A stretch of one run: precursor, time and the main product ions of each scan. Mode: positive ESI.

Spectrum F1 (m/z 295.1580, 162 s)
strong (>30%): 277.1176
medium (5-30%): 278.1172 293.1381 121.0414 139.0515 279.1235 205.0888 108.0639 292.1857 163.1118

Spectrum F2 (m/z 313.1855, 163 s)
strong (>30%): 149.0595 105.0339
medium (5-30%): 151.0374 103.0538 120.0784 219.1050 313.1848 311.1564 139.0507 259.1099

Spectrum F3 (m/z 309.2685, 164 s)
strong (>30%): 301.2256 209.1516 300.7230 125.1083 167.1295 251.1713 184.1555 226.1728 142.1353
medium (5-30%): 210.1614

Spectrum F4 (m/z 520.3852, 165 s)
strong (>30%): 503.3049 504.3094 177.1127
medium (5-30%): 133.0855 221.1375 397.2430 459.2820 265.1385 265.1659 505.3096

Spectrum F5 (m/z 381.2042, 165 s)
strong (>30%): 363.1554
medium (5-30%): 345.1427 121.0390 364.1571 139.0476 147.0536 91.0553 202.0732 365.1669 223.0977

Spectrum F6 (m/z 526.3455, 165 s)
strong (>30%): 281.1357 282.1407 365.1410 253.0994 407.7228 213.1248 103.0512 238.1375 405.7299 419.9052

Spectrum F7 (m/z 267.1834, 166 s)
strong (>30%): 265.1415 265.1050 123.0785 205.1194
medium (5-30%): 163.0026 165.0883 139.1492 191.1057 197.1599 98.0944

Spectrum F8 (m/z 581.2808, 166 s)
strong (>30%): 403.1727 337.1055 401.1604 233.1167 267.1555 404.1759 579.1993 201.0928 402.1631 265.1408

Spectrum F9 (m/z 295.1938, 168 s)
strong (>30%): 139.0492 121.0396
medium (5-30%): 279.1354 93.0434 139.1117 181.0506 293.1349 169.0403 171.1128 123.0102

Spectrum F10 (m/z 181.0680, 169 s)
strong (>30%): 153.0529 97.0660 95.0129 123.0800 138.0317 89.0628 123.0464 125.0625
medium (5-30%): 142.0240 135.0819

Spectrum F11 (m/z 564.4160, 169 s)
strong (>30%): 547.3325
medium (5-30%): 548.3369 133.0846 177.1120 337.1042 265.1646 221.1393 549.3505 309.1885 181.0508

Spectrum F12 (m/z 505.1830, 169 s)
strong (>30%): 209.1532 191.1430
medium (5-30%): 210.1591 137.0951 371.2086 110.0719 265.1427 253.0457 131.0795 148.1152

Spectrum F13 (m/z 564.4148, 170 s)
strong (>30%): 547.3318 548.3367 337.1050
medium (5-30%): 133.0854 267.1602 239.1512 177.1162 504.3103 225.0979 221.1335

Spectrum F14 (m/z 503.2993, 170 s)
strong (>30%): 209.1533 191.1440
medium (5-30%): 137.0955 133.1008 371.2110 210.1598 372.2249 165.1310 121.0995 135.0796

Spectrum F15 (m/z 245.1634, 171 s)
strong (>30%): 171.1017 125.0952 189.1125 227.1277
medium (5-30%): 172.1071 143.1064 153.0898 190.1148 107.0850 135.0835

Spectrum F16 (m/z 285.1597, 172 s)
strong (>30%): 283.1536 195.0605 93.0718 123.1072 143.1056 175.1047 267.1556 223.1022 243.1216 188.8459

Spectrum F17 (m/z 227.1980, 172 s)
strong (>30%): 213.1772 225.1092 100.1118 199.1773 209.1533
medium (5-30%): 218.1710 182.1559 111.0440 172.1520 164.1455

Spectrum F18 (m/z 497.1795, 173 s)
strong (>30%): 181.0492
medium (5-30%): 343.0993 182.0536 337.1066 153.0543 199.0618 140.0454 325.0912 267.1593 495.1882

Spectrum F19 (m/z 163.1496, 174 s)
strong (>30%): 107.0705
medium (5-30%): 105.0340 101.0957 119.0532 160.0763 106.0381 131.0486 134.1038 145.0962 123.0256

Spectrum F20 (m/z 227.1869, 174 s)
strong (>30%): 209.1528 151.1124 109.1007 191.1440 127.1119 123.0809
medium (5-30%): 185.1152 133.1025 169.1232 99.0816

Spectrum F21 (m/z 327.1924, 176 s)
strong (>30%): 163.1326 107.0705
medium (5-30%): 164.1350 137.0584 325.1942 295.1332 101.0982 163.0772 167.0305 122.0365

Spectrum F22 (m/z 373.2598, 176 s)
strong (>30%): 211.1685 209.1530
medium (5-30%): 193.1576 119.0861 109.0999 175.1480 191.1416 123.1204 210.1570 212.1735

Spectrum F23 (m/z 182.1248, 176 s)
strong (>30%): 163.1324
medium (5-30%): 107.0706 164.1371 180.0712
weak (<5%): 113.0283 163.0245 154.0757 123.0807 147.0390 108.0708

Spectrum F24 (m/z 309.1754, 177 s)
strong (>30%): 307.1514 139.0516 275.1685
medium (5-30%): 291.1359 101.0626 141.0956 145.0985 169.1235 105.0372 125.0695

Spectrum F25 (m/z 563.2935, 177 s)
strong (>30%): 227.0592 209.0487 245.0697 301.0929
medium (5-30%): 319.1062 263.0766 267.1531 191.0381 317.0589 320.0969

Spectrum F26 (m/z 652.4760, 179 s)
strong (>30%): 337.1049 635.3860 338.1056
medium (5-30%): 133.0865 636.3829 441.2601 307.1480 339.1066 295.1652 369.2206

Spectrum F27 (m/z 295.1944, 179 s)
strong (>30%): 139.0487 121.0404 293.1270 277.1470 257.2469 244.1084 198.0879 209.1143 279.1384 136.0773

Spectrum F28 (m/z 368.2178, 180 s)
strong (>30%): 236.1396 366.1380 218.1311
medium (5-30%): 148.0518 149.0576 188.0816 133.0947 348.1748 349.1781 191.1455

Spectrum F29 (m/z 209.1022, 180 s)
strong (>30%): 177.0547
medium (5-30%): 191.0698 149.0602 145.0280 181.0842 178.0583 121.0654
weak (<5%): 192.0704 131.0481 147.0433

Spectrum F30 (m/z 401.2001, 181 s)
strong (>30%): 383.1479 217.0857 272.1482 247.0919 330.1089 156.0561 331.1177 167.0716
medium (5-30%): 339.1161 384.1552

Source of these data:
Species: Homo sapiens
MS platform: maXis
Preparation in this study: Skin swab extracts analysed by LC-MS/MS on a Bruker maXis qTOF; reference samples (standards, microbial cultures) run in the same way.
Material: skin swab
Title: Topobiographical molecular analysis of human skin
